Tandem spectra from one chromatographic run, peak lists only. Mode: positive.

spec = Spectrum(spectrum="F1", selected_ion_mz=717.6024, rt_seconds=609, mz=np.array([125.0013, 184.0763, 185.0795, 255.2347]), intensity=np.array([2, 100, 5, 2]))

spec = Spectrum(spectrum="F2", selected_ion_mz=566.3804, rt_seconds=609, mz=np.array([199.1722, 227.2030, 228.2016, 255.2389, 281.3012, 282.2845, 310.3151, 564.3130, 564.3662, 564.8668, 566.3807]), intensity=np.array([4, 22, 3, 5, 3, 6, 3, 4, 36, 24, 100]))

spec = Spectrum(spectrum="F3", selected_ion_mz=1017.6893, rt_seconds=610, mz=np.array([199.1698, 227.2054, 228.2073, 229.2092, 255.2353, 256.2406, 283.2637, 930.5957, 931.0986, 931.5970, 932.1021, 932.6233, 1013.7379, 1014.7373, 1017.6859]), intensity=np.array([1, 13, 5, 1, 1, 1, 1, 2, 2, 1, 1, 1, 1, 1, 100]))

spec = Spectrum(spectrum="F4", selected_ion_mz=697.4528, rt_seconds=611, mz=np.array([81.0712, 95.0873, 109.1015, 121.1017, 123.1180, 135.1189, 155.0129, 184.0769, 227.2047, 245.2312, 255.2368, 263.2419, 266.2874, 279.2730, 283.2640, 306.2849, 311.2646, 337.2802, 338.2831, 339.2932, 364.2677, 365.2692, 559.5161, 560.5189, 697.4527]), intensity=np.array([2, 3, 3, 3, 2, 2, 3, 5, 3, 2, 4, 4, 7, 14, 3, 5, 3, 100, 18, 6, 17, 2, 7, 3, 21]))

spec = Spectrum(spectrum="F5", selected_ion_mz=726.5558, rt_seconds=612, mz=np.array([95.0879, 109.1026, 121.1034, 123.1185, 135.1192, 147.1186, 184.0762, 185.0796, 245.2300, 263.2413, 292.3056, 305.2887, 306.2863, 337.2796, 338.2828, 339.2878, 363.2953, 364.2713, 364.2967, 390.2834, 391.2871, 464.3217, 585.5344, 586.5383]), intensity=np.array([3, 3, 2, 2, 2, 2, 100, 5, 2, 4, 5, 4, 4, 94, 23, 3, 11, 2, 3, 15, 4, 2, 10, 4]))

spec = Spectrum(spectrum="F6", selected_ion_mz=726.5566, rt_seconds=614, mz=np.array([95.0872, 109.1030, 184.0762, 185.0792, 263.2416, 292.3055, 305.2888, 306.2862, 337.2794, 338.2829, 339.2867, 363.2962, 364.2709, 364.2979, 390.2835, 391.2873, 464.3206, 585.5336, 586.5380]), intensity=np.array([3, 3, 100, 6, 4, 4, 3, 4, 88, 20, 3, 13, 2, 3, 14, 2, 2, 9, 4]))

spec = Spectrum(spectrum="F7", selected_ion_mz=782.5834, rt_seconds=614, mz=np.array([146.9838, 184.0763, 185.0797, 575.5135, 576.5184, 597.4959, 598.4999, 721.4911, 722.4951, 780.5655, 782.5818]), intensity=np.array([14, 100, 6, 5, 3, 12, 5, 12, 5, 20, 12]))

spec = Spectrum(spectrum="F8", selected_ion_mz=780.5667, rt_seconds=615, mz=np.array([86.0980, 146.9841, 164.9946, 184.0763, 185.0802, 575.5154, 576.5170, 597.4965, 598.4991, 721.4904, 722.4950, 723.4971, 780.5652]), intensity=np.array([3, 32, 2, 100, 5, 12, 5, 25, 10, 26, 12, 3, 41]))

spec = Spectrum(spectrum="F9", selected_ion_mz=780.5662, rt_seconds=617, mz=np.array([86.0987, 146.9841, 164.9946, 184.0764, 185.0800, 465.2470, 575.5137, 576.5194, 597.4963, 598.5000, 599.5040, 721.4907, 722.4936, 723.4958, 780.5654]), intensity=np.array([5, 49, 4, 100, 6, 3, 17, 6, 34, 14, 3, 36, 15, 4, 52]))

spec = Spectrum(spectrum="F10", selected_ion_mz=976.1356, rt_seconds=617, mz=np.array([89.0618, 133.0879, 177.1147, 184.0761, 199.1739, 227.2039, 228.2065, 239.2404, 255.2370, 256.2377, 283.2673, 284.2725, 285.2713, 305.1590, 311.3018, 349.1860, 393.2161, 437.2458, 481.2766, 525.2954, 531.3644, 569.3223, 719.5032, 758.5893, 973.1541, 973.6590, 974.1530, 976.1335]), intensity=np.array([2, 5, 2, 2, 2, 23, 3, 1, 19, 3, 27, 6, 1, 1, 1, 1, 1, 1, 2, 1, 1, 1, 1, 1, 4, 15, 4, 100]))

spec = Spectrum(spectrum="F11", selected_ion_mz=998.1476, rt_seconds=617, mz=np.array([89.0616, 133.0877, 177.1142, 183.1771, 184.0782, 199.1715, 227.2044, 228.2090, 255.2361, 256.2403, 283.2678, 284.2710, 305.1609, 311.3004, 331.1812, 349.1940, 393.2160, 437.2461, 481.2743, 525.2958, 569.3260, 763.5233, 986.6594, 987.1497, 995.1651, 995.6654, 996.1644, 998.1471]), intensity=np.array([2, 4, 2, 1, 1, 2, 26, 4, 16, 3, 28, 6, 1, 2, 1, 1, 1, 2, 2, 2, 1, 1, 2, 1, 4, 5, 4, 100]))

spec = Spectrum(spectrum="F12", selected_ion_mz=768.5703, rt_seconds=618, mz=np.array([125.0013, 146.9848, 184.0764, 185.0796, 203.1830, 267.2719, 330.2856, 341.3116, 342.3162, 361.2802, 627.5463, 628.5498, 629.5532, 758.5856, 766.5889]), intensity=np.array([2, 3, 100, 6, 4, 2, 4, 21, 6, 3, 63, 31, 8, 3, 5]))

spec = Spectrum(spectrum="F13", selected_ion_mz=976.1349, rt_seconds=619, mz=np.array([89.0610, 133.0881, 177.1151, 184.0763, 199.1742, 227.2048, 228.2085, 255.2364, 256.2428, 283.2681, 284.2711, 305.1614, 311.3016, 349.1888, 393.2134, 419.2349, 481.2711, 525.3016, 569.3223, 613.3519, 758.5833, 953.6195, 965.1469, 965.6410, 973.1526, 973.6548, 974.1420, 976.1348]), intensity=np.array([2, 5, 2, 2, 3, 26, 4, 16, 3, 27, 7, 1, 2, 1, 1, 1, 2, 1, 1, 1, 1, 1, 1, 1, 4, 6, 2, 100]))

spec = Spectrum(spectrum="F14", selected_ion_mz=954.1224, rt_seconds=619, mz=np.array([87.0460, 89.0608, 133.0882, 177.1162, 184.0764, 199.1719, 227.2047, 228.2073, 255.2361, 256.2383, 283.2678, 284.2715, 285.2740, 305.1619, 311.2986, 349.1898, 393.2177, 437.2422, 481.2681, 525.2977, 569.3256, 675.4758, 942.6266, 943.1260, 951.1406, 951.6393, 952.1345, 954.1201]), intensity=np.array([1, 2, 4, 2, 1, 1, 24, 4, 17, 4, 25, 5, 1, 1, 1, 1, 1, 1, 2, 1, 1, 1, 1, 1, 3, 5, 3, 100]))

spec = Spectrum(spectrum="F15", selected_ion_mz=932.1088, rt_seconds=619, mz=np.array([89.0618, 133.0876, 171.1418, 177.1165, 184.0758, 199.1736, 211.2109, 227.2045, 228.2090, 255.2371, 256.2404, 283.2682, 284.2720, 311.3057, 349.1903, 393.2215, 437.2415, 481.2694, 487.3385, 525.2987, 569.3208, 629.5584, 691.4733, 929.1349, 929.6353, 930.1108, 930.5175, 932.1046]), intensity=np.array([2, 3, 1, 1, 1, 2, 1, 25, 4, 21, 5, 25, 5, 1, 1, 1, 1, 1, 1, 1, 1, 1, 1, 2, 12, 2, 1, 100]))

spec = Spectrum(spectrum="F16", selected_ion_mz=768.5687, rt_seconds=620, mz=np.array([95.0873, 119.0880, 184.0762, 185.0794, 203.1824, 267.2729, 310.3149, 330.2854, 341.3113, 342.3143, 361.2801, 395.3244, 627.5457, 628.5499, 629.5533, 766.5870]), intensity=np.array([2, 3, 61, 4, 7, 4, 3, 7, 33, 8, 4, 2, 100, 49, 10, 3]))

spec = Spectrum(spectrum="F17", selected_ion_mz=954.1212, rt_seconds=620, mz=np.array([89.0616, 133.0877, 177.1149, 183.1789, 184.0779, 199.1715, 227.2044, 228.2064, 255.2367, 256.2398, 283.2688, 284.2712, 287.1530, 305.1590, 311.3005, 312.3058, 331.1805, 393.2144, 437.2433, 481.2680, 525.2963, 587.4235, 943.1221, 943.6322, 951.1396, 951.6364, 952.1406, 954.1192]), intensity=np.array([1, 5, 1, 1, 1, 3, 22, 3, 15, 2, 24, 6, 1, 1, 4, 1, 1, 1, 1, 1, 1, 1, 1, 1, 3, 5, 2, 100]))

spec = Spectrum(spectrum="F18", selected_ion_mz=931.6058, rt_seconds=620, mz=np.array([89.0619, 95.0872, 109.1057, 133.0875, 171.1396, 177.1155, 184.0779, 199.1727, 227.2046, 228.2079, 255.2367, 256.2401, 283.2681, 284.2713, 285.2738, 305.1639, 311.2976, 331.1813, 349.1887, 393.2191, 437.2457, 481.2677, 525.2952, 920.6182, 921.1059, 929.1294, 929.6287, 931.6058]), intensity=np.array([1, 1, 1, 3, 1, 2, 2, 2, 26, 5, 17, 3, 27, 6, 1, 1, 1, 1, 1, 1, 2, 1, 1, 1, 1, 4, 4, 100]))

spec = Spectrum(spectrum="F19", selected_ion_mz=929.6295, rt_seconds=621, mz=np.array([89.0618, 131.0720, 133.0879, 177.1167, 183.1778, 184.0762, 199.1720, 227.2048, 228.2081, 239.2425, 255.2370, 256.2393, 261.1372, 283.2679, 284.2725, 287.1547, 305.1590, 311.3011, 331.1825, 437.2451, 481.2729, 525.2990, 758.5870, 759.5924, 920.6170, 921.1265, 921.6121, 929.6255]), intensity=np.array([4, 3, 14, 8, 4, 15, 5, 87, 13, 2, 66, 12, 3, 100, 19, 3, 2, 9, 3, 4, 3, 2, 6, 4, 3, 3, 3, 14]))

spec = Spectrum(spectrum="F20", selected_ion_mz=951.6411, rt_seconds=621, mz=np.array([89.0621, 133.0892, 177.1144, 183.1752, 184.0771, 199.1725, 221.1405, 227.2041, 228.2063, 255.2368, 256.2415, 283.2682, 284.2721, 311.3002, 349.1832, 375.2068, 393.2172, 437.2422, 481.2742, 525.2966, 569.3258, 780.5640, 865.5599, 866.0688, 866.5715, 942.6236, 943.1133, 951.6403]), intensity=np.array([7, 14, 7, 4, 5, 15, 3, 91, 16, 51, 9, 100, 25, 19, 4, 3, 4, 6, 5, 7, 4, 7, 6, 5, 4, 4, 3, 13]))

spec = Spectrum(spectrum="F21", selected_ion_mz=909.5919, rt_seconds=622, mz=np.array([89.0629, 95.0873, 133.0881, 177.1129, 183.1766, 199.1743, 227.2042, 228.2080, 255.2366, 256.2409, 261.1385, 283.2678, 284.2713, 285.2766, 305.1594, 311.2987, 312.3040, 349.1875, 393.2156, 437.2445, 481.2724, 525.2979, 603.5406, 898.5973, 899.1052, 907.1104, 907.6158, 909.5917]), intensity=np.array([1, 1, 3, 1, 1, 1, 22, 4, 17, 3, 1, 26, 5, 1, 1, 2, 1, 1, 1, 1, 1, 1, 1, 1, 1, 3, 3, 100]))

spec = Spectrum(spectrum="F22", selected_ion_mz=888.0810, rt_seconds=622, mz=np.array([89.0631, 95.0873, 133.0882, 177.1133, 183.1761, 184.0774, 199.1711, 211.2087, 227.2049, 228.2071, 239.2427, 255.2355, 256.2409, 283.2685, 284.2713, 307.3050, 311.3040, 337.2787, 349.1888, 437.2380, 587.5497, 588.5519, 613.5641, 877.0842, 885.1091, 885.6034, 886.0864, 888.0798]), intensity=np.array([1, 1, 3, 1, 1, 1, 1, 1, 20, 5, 1, 19, 3, 23, 6, 1, 1, 1, 1, 1, 3, 2, 1, 1, 1, 6, 2, 100]))

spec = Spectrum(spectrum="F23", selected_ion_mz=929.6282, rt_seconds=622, mz=np.array([89.0616, 133.0882, 177.1156, 183.1799, 184.0757, 199.1727, 227.2044, 228.2083, 239.2404, 255.2351, 256.2413, 283.2679, 284.2698, 305.1640, 311.2998, 393.2147, 437.2462, 481.2674, 525.3000, 569.3215, 675.4814, 758.5853, 759.5804, 843.5527, 844.0562, 920.6079, 921.1205, 929.6215]), intensity=np.array([5, 9, 7, 3, 20, 11, 94, 15, 3, 47, 11, 100, 19, 3, 15, 3, 6, 6, 5, 4, 3, 8, 4, 4, 5, 3, 3, 10]))

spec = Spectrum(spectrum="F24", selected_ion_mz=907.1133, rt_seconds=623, mz=np.array([89.0617, 95.0879, 133.0887, 177.1155, 183.1777, 199.1725, 227.2043, 228.2082, 239.2415, 255.2364, 256.2398, 283.2687, 284.2707, 285.2737, 287.1537, 305.1613, 311.3011, 331.1806, 349.1896, 393.2138, 437.2485, 481.2692, 525.2976, 569.3241, 619.4145, 898.6015, 899.1081, 907.1135]), intensity=np.array([4, 4, 14, 7, 4, 10, 87, 16, 3, 58, 10, 100, 17, 3, 4, 3, 9, 2, 4, 4, 3, 5, 3, 2, 3, 3, 5, 11]))

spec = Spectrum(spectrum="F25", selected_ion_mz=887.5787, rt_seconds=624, mz=np.array([89.0612, 133.0878, 177.1161, 183.1768, 184.0758, 199.1723, 227.2044, 228.2077, 239.2438, 255.2361, 256.2394, 283.2676, 284.2715, 285.2734, 305.1619, 307.3033, 311.3014, 437.2443, 481.2748, 587.5499, 613.5657, 619.4171, 625.5298, 876.5904, 877.0796, 885.1038, 885.6055, 887.5776]), intensity=np.array([1, 2, 1, 1, 1, 1, 23, 4, 1, 15, 3, 28, 4, 1, 1, 1, 1, 1, 1, 2, 1, 1, 1, 1, 1, 2, 3, 100]))

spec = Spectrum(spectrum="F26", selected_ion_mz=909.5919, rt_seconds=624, mz=np.array([89.0615, 133.0871, 177.1129, 183.1795, 184.0773, 199.1711, 227.2043, 228.2060, 255.2363, 256.2408, 261.1340, 283.2671, 284.2719, 305.1619, 311.3004, 312.3036, 349.1906, 375.2089, 393.2206, 437.2412, 481.2727, 525.2999, 569.3274, 675.4786, 898.5966, 907.1149, 907.6085, 909.5905]), intensity=np.array([2, 3, 1, 1, 1, 3, 21, 3, 11, 2, 1, 22, 5, 1, 4, 1, 1, 1, 1, 1, 1, 1, 1, 1, 1, 3, 2, 100]))

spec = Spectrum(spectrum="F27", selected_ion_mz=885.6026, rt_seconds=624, mz=np.array([89.0616, 109.1050, 133.0884, 177.1152, 183.1767, 184.0777, 199.1721, 211.2091, 227.2041, 228.2081, 239.2395, 255.2364, 256.2396, 261.1350, 283.2674, 284.2718, 287.1523, 305.1599, 305.9844, 311.3016, 312.3019, 331.1797, 349.1893, 437.2452, 481.2682, 587.4254, 587.5483, 885.5999]), intensity=np.array([5, 3, 10, 4, 4, 6, 9, 2, 97, 13, 3, 57, 10, 3, 100, 19, 4, 3, 4, 10, 3, 3, 3, 5, 5, 3, 4, 7]))

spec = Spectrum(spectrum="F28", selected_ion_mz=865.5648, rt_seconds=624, mz=np.array([109.1029, 133.0868, 177.1148, 183.1778, 184.0766, 199.1714, 217.1092, 227.2046, 228.2079, 239.2425, 255.2367, 256.2380, 283.2681, 284.2716, 305.1656, 311.2991, 331.1767, 349.1836, 393.2195, 437.2408, 481.2682, 525.2977, 559.3887, 758.5762, 854.5732, 863.0852, 863.5742, 865.5645]), intensity=np.array([1, 2, 1, 1, 2, 1, 1, 22, 2, 1, 16, 3, 22, 5, 1, 1, 1, 1, 1, 1, 1, 1, 1, 1, 1, 1, 2, 100]))

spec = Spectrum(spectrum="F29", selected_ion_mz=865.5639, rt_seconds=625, mz=np.array([89.0614, 95.0867, 133.0889, 177.1152, 183.1766, 184.0754, 199.1736, 211.2097, 227.2047, 228.2075, 239.2387, 255.2363, 256.2416, 283.2676, 284.2726, 305.1585, 311.2975, 349.1892, 393.2178, 437.2459, 481.2719, 627.5412, 854.5665, 855.0755, 863.0839, 863.5750, 864.0535, 865.5634]), intensity=np.array([1, 1, 3, 1, 1, 2, 1, 1, 23, 4, 1, 16, 3, 25, 6, 1, 2, 1, 1, 1, 1, 1, 1, 1, 2, 2, 1, 100]))

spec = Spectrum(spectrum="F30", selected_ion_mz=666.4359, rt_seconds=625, mz=np.array([199.1729, 227.2045, 228.2082, 255.2368, 256.2396, 283.2677, 663.9625, 664.4469, 666.4344]), intensity=np.array([2, 20, 3, 24, 3, 2, 1, 1, 100]))

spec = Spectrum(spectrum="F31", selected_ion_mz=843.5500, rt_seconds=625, mz=np.array([89.0609, 95.0867, 133.0876, 177.1144, 183.1779, 184.0763, 199.1751, 211.2088, 227.2044, 228.2070, 239.2367, 255.2355, 256.2394, 261.1343, 283.2678, 284.2718, 285.2717, 305.1636, 311.3015, 349.1880, 393.2148, 437.2452, 481.2708, 780.5634, 841.0736, 841.5837, 841.9196, 843.5513]), intensity=np.array([1, 1, 2, 1, 1, 2, 1, 1, 21, 3, 1, 14, 3, 1, 24, 4, 1, 1, 1, 1, 1, 1, 1, 1, 2, 2, 1, 100]))

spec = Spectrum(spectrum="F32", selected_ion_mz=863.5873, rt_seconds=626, mz=np.array([89.0615, 109.1031, 133.0874, 177.1147, 183.1783, 184.0755, 199.1718, 227.2039, 228.2080, 239.2383, 243.1279, 255.2363, 256.2411, 261.1362, 283.2682, 284.2704, 285.2729, 287.1524, 305.1643, 311.2997, 349.1903, 393.2155, 437.2440, 481.2741, 525.2931, 587.5529, 855.0760, 863.5883]), intensity=np.array([6, 5, 12, 6, 3, 4, 12, 91, 11, 3, 3, 61, 11, 4, 100, 16, 3, 4, 4, 13, 3, 3, 6, 5, 4, 3, 3, 5]))

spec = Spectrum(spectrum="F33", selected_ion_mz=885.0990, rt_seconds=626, mz=np.array([89.0622, 133.0876, 177.1179, 183.1763, 199.1727, 227.2044, 228.2096, 239.2435, 255.2362, 256.2419, 283.2677, 284.2715, 305.9851, 306.9841, 311.2983, 312.3016, 331.1787, 393.2134, 437.2451, 481.2683, 525.2936, 587.5482, 625.5211, 799.5204, 800.5282, 881.4861, 882.4880, 885.0927]), intensity=np.array([6, 12, 8, 5, 22, 89, 14, 5, 48, 6, 100, 21, 12, 6, 27, 4, 4, 5, 6, 8, 5, 5, 5, 7, 6, 9, 5, 5]))

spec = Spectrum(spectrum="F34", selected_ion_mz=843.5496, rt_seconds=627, mz=np.array([89.0618, 95.0880, 109.1036, 133.0874, 183.1764, 184.0762, 199.1720, 211.2090, 217.1067, 227.2041, 228.2084, 239.2404, 255.2360, 256.2394, 261.1327, 283.2681, 284.2723, 305.1610, 311.2982, 393.2160, 437.2431, 481.2705, 780.5649, 833.0616, 841.5786, 841.9363, 842.0412, 843.5496]), intensity=np.array([1, 1, 1, 2, 1, 2, 2, 1, 1, 21, 4, 1, 13, 3, 1, 23, 5, 1, 2, 1, 1, 1, 1, 1, 2, 1, 1, 100]))

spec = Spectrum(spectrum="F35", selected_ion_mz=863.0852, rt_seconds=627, mz=np.array([89.0625, 95.0888, 109.1054, 133.0886, 177.1136, 183.1763, 184.0779, 199.1713, 227.2040, 228.2063, 239.2417, 255.2355, 256.2389, 283.2675, 284.2721, 305.1626, 311.2970, 312.2997, 349.1929, 393.2146, 437.2421, 443.3080, 478.3388, 481.2725, 525.2994, 587.5506, 777.5103, 863.0872]), intensity=np.array([7, 3, 3, 12, 5, 4, 8, 20, 96, 16, 4, 57, 6, 100, 21, 3, 20, 4, 3, 5, 6, 4, 3, 7, 4, 5, 5, 6]))

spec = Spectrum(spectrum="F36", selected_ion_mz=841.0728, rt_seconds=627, mz=np.array([89.0621, 133.0876, 177.1143, 183.1759, 184.0760, 199.1736, 211.2090, 227.2043, 228.2068, 239.2407, 243.1284, 255.2363, 256.2397, 261.1344, 283.2679, 284.2710, 287.1538, 305.1617, 311.2991, 312.3030, 331.1817, 349.1904, 393.2139, 437.2427, 481.2680, 576.5160, 833.0583, 841.0724]), intensity=np.array([5, 13, 6, 3, 7, 12, 5, 91, 14, 3, 3, 67, 14, 2, 100, 21, 3, 5, 12, 3, 3, 2, 4, 3, 4, 3, 3, 5]))

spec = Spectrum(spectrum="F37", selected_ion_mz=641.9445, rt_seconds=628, mz=np.array([199.1725, 200.1791, 227.2034, 228.2078, 255.2359, 256.2365, 283.2661, 284.2682, 639.4194, 640.4140]), intensity=np.array([27, 9, 100, 14, 82, 17, 29, 8, 15, 12]))

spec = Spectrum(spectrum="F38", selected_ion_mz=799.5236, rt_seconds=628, mz=np.array([89.0608, 95.0853, 133.0897, 162.9574, 183.1789, 184.0763, 185.0761, 199.1740, 211.2061, 227.2041, 228.2073, 239.2416, 255.2356, 256.2409, 283.2672, 284.2715, 285.2753, 305.1588, 311.2993, 437.2404, 559.3847, 621.4879, 737.4604, 796.5394, 796.5978, 797.0422, 797.5291, 799.5224]), intensity=np.array([1, 1, 1, 1, 1, 14, 1, 1, 1, 17, 3, 1, 13, 3, 20, 4, 1, 1, 1, 1, 1, 1, 1, 1, 1, 1, 1, 100]))

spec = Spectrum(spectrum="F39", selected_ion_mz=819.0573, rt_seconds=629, mz=np.array([87.0473, 89.0596, 95.0882, 109.1041, 133.0874, 155.0714, 177.1127, 183.1761, 184.0758, 199.0986, 199.1702, 227.2035, 228.2071, 239.2379, 255.2352, 256.2397, 283.2668, 284.2702, 285.2732, 287.1546, 311.3012, 312.3012, 331.1794, 349.1887, 393.2174, 399.2755, 437.2383, 499.3718]), intensity=np.array([2, 3, 2, 2, 7, 2, 5, 7, 24, 2, 9, 98, 12, 5, 62, 12, 100, 20, 2, 3, 12, 4, 3, 3, 4, 3, 5, 2]))

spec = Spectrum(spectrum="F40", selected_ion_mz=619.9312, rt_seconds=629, mz=np.array([199.1722, 227.2039, 228.2075, 255.2350, 256.2394, 287.9524, 289.9495, 291.9414, 309.9574, 331.9600, 333.9525, 351.9669, 352.9512, 353.9596, 373.9687, 393.9771, 395.9707, 413.9836, 415.9791, 455.9950, 457.9939, 476.0020, 477.9968, 478.9892, 540.0155, 541.0181, 558.0255, 559.0301]), intensity=np.array([5, 30, 4, 29, 5, 3, 3, 3, 3, 9, 4, 7, 3, 5, 3, 15, 5, 12, 15, 13, 3, 18, 33, 3, 100, 10, 36, 4]))

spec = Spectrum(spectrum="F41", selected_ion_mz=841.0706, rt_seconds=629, mz=np.array([117.0939, 133.0873, 177.1131, 183.1760, 184.0763, 199.1721, 227.2043, 228.2078, 239.2399, 255.2369, 256.2360, 283.2676, 284.2704, 305.1494, 311.2998, 349.1895, 393.2168, 399.2697, 437.2408, 481.2714, 525.2990, 603.4210, 675.4830, 721.4886, 755.4979, 756.0001, 780.5631, 841.0593]), intensity=np.array([4, 11, 6, 5, 14, 15, 82, 13, 4, 43, 6, 100, 19, 3, 23, 3, 7, 3, 8, 6, 3, 3, 4, 3, 3, 4, 8, 3]))

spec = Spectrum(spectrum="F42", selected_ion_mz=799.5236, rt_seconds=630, mz=np.array([95.0888, 109.1009, 133.0882, 162.9573, 177.1133, 183.1778, 184.0761, 185.0789, 199.1724, 227.2042, 228.2081, 255.2355, 256.2382, 261.1350, 283.2675, 284.2693, 305.1607, 311.2996, 312.2988, 349.1891, 437.2442, 481.2661, 587.4177, 738.4677, 796.5545, 797.5380, 798.0042, 799.5235]), intensity=np.array([1, 1, 2, 1, 1, 1, 11, 1, 2, 15, 2, 11, 1, 1, 18, 3, 1, 2, 1, 1, 1, 1, 1, 1, 1, 1, 1, 100]))

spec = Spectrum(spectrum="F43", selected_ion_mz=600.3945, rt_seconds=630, mz=np.array([109.1008, 183.1783, 227.2036, 228.2105, 255.2365, 256.2393, 600.3942]), intensity=np.array([1, 1, 11, 1, 11, 2, 100]))

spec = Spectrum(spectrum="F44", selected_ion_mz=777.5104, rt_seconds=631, mz=np.array([86.0982, 109.1026, 133.0873, 146.9837, 164.9937, 184.0758, 185.0779, 227.2044, 228.2070, 239.2420, 255.2362, 256.2386, 263.2425, 283.2666, 284.2716, 385.2818, 387.2962, 465.2452, 466.2522, 575.5131, 576.5188, 597.4949, 598.4995, 599.5005, 721.4890, 722.4940, 723.4995, 777.5087]), intensity=np.array([5, 2, 2, 61, 5, 30, 2, 17, 3, 4, 13, 2, 2, 17, 3, 4, 2, 4, 2, 29, 8, 55, 17, 3, 62, 20, 4, 100]))

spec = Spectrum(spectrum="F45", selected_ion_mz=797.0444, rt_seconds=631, mz=np.array([85.1028, 89.0605, 133.0874, 162.9548, 177.1165, 183.1761, 184.0763, 185.0799, 199.1741, 200.1721, 211.2105, 227.2038, 228.2081, 255.2347, 256.2390, 283.2673, 284.2701, 311.3010, 312.2980, 393.2172, 437.2459, 443.3090, 481.2675, 653.5601, 654.5636, 655.5706, 737.4656, 738.4529]), intensity=np.array([4, 5, 11, 5, 4, 6, 70, 4, 15, 4, 4, 98, 15, 49, 10, 100, 23, 24, 4, 4, 5, 6, 6, 39, 23, 5, 6, 4]))

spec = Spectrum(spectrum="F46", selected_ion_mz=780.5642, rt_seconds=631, mz=np.array([86.0984, 146.9835, 147.9858, 164.9944, 184.0757, 185.0792, 239.2389, 263.2410, 441.2413, 465.2472, 575.5127, 576.5168, 577.5196, 597.4946, 598.4998, 599.5029, 721.4889, 722.4937, 723.4939, 777.5088, 778.0107, 778.5110, 779.0128, 780.5634]), intensity=np.array([9, 87, 2, 7, 84, 4, 3, 3, 2, 6, 32, 15, 3, 65, 27, 5, 66, 29, 7, 97, 100, 45, 20, 99]))

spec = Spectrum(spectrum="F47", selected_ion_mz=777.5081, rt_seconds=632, mz=np.array([86.0977, 95.0888, 146.9835, 164.9947, 184.0759, 199.1726, 227.2040, 228.2058, 239.2410, 255.2357, 283.2675, 284.2704, 311.3017, 385.2826, 387.2953, 441.2431, 465.2438, 478.3313, 575.5135, 576.5176, 577.5174, 597.4947, 598.4974, 599.5010, 721.4897, 722.4934, 723.4998, 777.5093]), intensity=np.array([4, 2, 56, 4, 25, 2, 13, 3, 2, 9, 15, 3, 2, 4, 2, 2, 4, 1, 25, 9, 1, 52, 14, 3, 53, 17, 3, 100]))

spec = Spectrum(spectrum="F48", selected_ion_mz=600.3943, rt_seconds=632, mz=np.array([227.2038, 228.2047, 255.2363, 283.2691, 557.5185, 600.3927]), intensity=np.array([28, 10, 13, 10, 5, 100]))

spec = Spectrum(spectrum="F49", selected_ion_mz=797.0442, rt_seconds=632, mz=np.array([95.0844, 133.0868, 162.9585, 177.1158, 183.1741, 184.0755, 185.0791, 199.1709, 211.2081, 227.2039, 228.2074, 239.2415, 243.1259, 255.2367, 256.2390, 261.1352, 283.2678, 284.2703, 311.2992, 312.3014, 393.2174, 437.2434, 481.2736, 653.5621, 654.5664, 655.5584, 737.4556, 794.5184]), intensity=np.array([5, 13, 10, 7, 6, 100, 7, 19, 4, 86, 14, 5, 3, 36, 5, 5, 65, 15, 23, 4, 5, 6, 4, 59, 37, 6, 5, 5]))

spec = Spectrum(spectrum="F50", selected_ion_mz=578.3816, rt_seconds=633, mz=np.array([199.1721, 227.2030, 255.2360, 282.2877, 296.2672, 310.3151, 324.2953, 341.3188, 575.4249, 578.3793]), intensity=np.array([3, 6, 7, 4, 5, 3, 4, 3, 5, 100]))

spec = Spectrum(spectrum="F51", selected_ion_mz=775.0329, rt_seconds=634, mz=np.array([89.0625, 146.9843, 164.9952, 184.0769, 199.1707, 227.2044, 228.2080, 255.2368, 283.2664, 284.2720, 311.2979, 385.2790, 386.2789, 387.3009, 388.2781, 437.2418, 441.2489, 465.2438, 524.3166, 575.5114, 597.4951, 598.4973, 628.5405, 629.5508, 630.5560, 637.5635, 721.4884, 731.5197]), intensity=np.array([5, 86, 6, 100, 12, 52, 6, 32, 53, 13, 14, 34, 9, 11, 7, 5, 6, 7, 5, 67, 94, 6, 6, 8, 18, 6, 98, 6]))

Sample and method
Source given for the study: food metagenome
Mass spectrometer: maXis
Sample: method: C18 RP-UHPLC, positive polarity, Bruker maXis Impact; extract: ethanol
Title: GFOP - Food - Plate5 meat
Repository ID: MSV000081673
